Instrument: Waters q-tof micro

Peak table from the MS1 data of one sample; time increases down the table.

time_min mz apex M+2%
7.57 1034.850 1.2e4 21
7.57 832.736 4.4e3 -
7.57 383.349 3.9e3 -
7.57 978.783 3.7e3 -
7.57 1060.868 1.9e3 -
7.58 999.821 3.1e3 -
7.58 1005.801 1.8e3 -
7.58 833.746 1.7e3 -
7.59 998.816 4.5e3 -
7.61 1177.012 1.5e3 -
7.61 229.195 1.0e4 -
7.61 273.258 1.0e4 -
7.61 121.101 6.9e3 -
7.61 193.196 6.7e3 -
7.61 313.289 5.5e3 -
7.61 207.211 3.4e3 -
7.61 81.070 3.4e3 -
7.61 301.289 2.6e3 -
7.61 107.086 2.5e3 -
7.61 235.241 2.4e3 -
7.61 83.086 2.1e3 -
7.61 159.117 1.9e3 -
7.61 387.382 1.6e3 -
7.61 105.070 1.6e3 -
7.61 215.180 1.1e4 -
7.61 163.148 9.1e3 -
7.61 217.195 8.6e3 -
7.61 369.662 6.8e3 -
7.61 201.164 5.4e3 -
7.61 261.258 4.6e3 -
7.61 133.102 4.2e3 -
7.61 151.148 4.2e3 -
7.61 177.164 4.0e3 -
7.61 137.133 3.9e3 -
7.61 191.179 2.8e3 -
7.61 125.133 2.4e3 -
7.62 205.195 9.0e3 -
7.62 109.101 7.5e3 -
7.62 123.117 6.3e3 -
7.62 179.180 6.3e3 -
7.62 165.164 5.7e3 -
7.62 245.225 5.1e3 -
7.62 369.560 4.3e3 -
7.62 111.117 3.6e3 -
7.62 299.274 3.2e3 -
7.62 97.101 2.8e3 -
7.62 875.711 2.7e3 -
7.62 221.226 2.5e3 -
7.62 187.149 2.2e3 -
7.62 1176.006 1.7e3 -
7.62 934.788 1.4e3 -
7.62 247.242 8.6e3 -
7.62 95.086 6.8e3 -
7.62 386.378 4.9e3 -
7.62 285.258 4.1e3 -
7.62 607.483 3.1e3 -
7.62 737.694 2.9e3 -
7.62 271.242 2.8e3 -
7.62 569.527 2.5e3 -
7.62 231.211 2.4e3 -
7.62 119.085 2.2e3 -
7.62 849.693 1.7e3 -
7.62 204.183 3.0e3 -
7.63 908.768 1.5e3 -
7.64 719.574 9.9e3 17
7.64 226.952 2.8e3 -
7.64 1024.837 1.4e3 -
7.64 901.740 4.2e3 -
7.64 697.587 1.6e3 -
7.65 735.549 2.5e3 28
7.65 950.837 1.6e3 -
7.65 576.499 1.4e3 -
7.65 946.785 2.4e3 -
7.65 769.719 1.4e3 -
7.65 930.787 8.3e3 19
7.65 768.703 2.5e3 -
7.65 953.761 1.9e3 -
7.65 917.694 1.7e3 -
7.66 982.818 5.6e3 -
7.66 865.549 2.6e3 -
7.66 984.827 1.6e3 -
7.66 979.776 1.5e3 -
7.66 663.453 1.2e4 -
7.66 954.771 2.2e3 -
7.67 859.771 1.9e3 -
7.67 998.821 3.1e3 -
7.67 326.378 1.7e3 -
7.67 856.777 1.4e3 -
7.67 665.456 1.4e3 -
7.68 604.533 2.6e3 -
7.68 752.715 1.7e3 -
7.68 1034.849 2.2e3 22
7.68 833.735 1.4e3 -
7.69 858.746 2.3e3 -
7.69 816.655 3.1e3 -
7.70 577.518 5.8e3 -
7.70 836.753 4.8e3 -
7.70 576.507 4.5e3 -
7.70 578.528 1.7e3 -
7.70 973.805 3.4e3 -
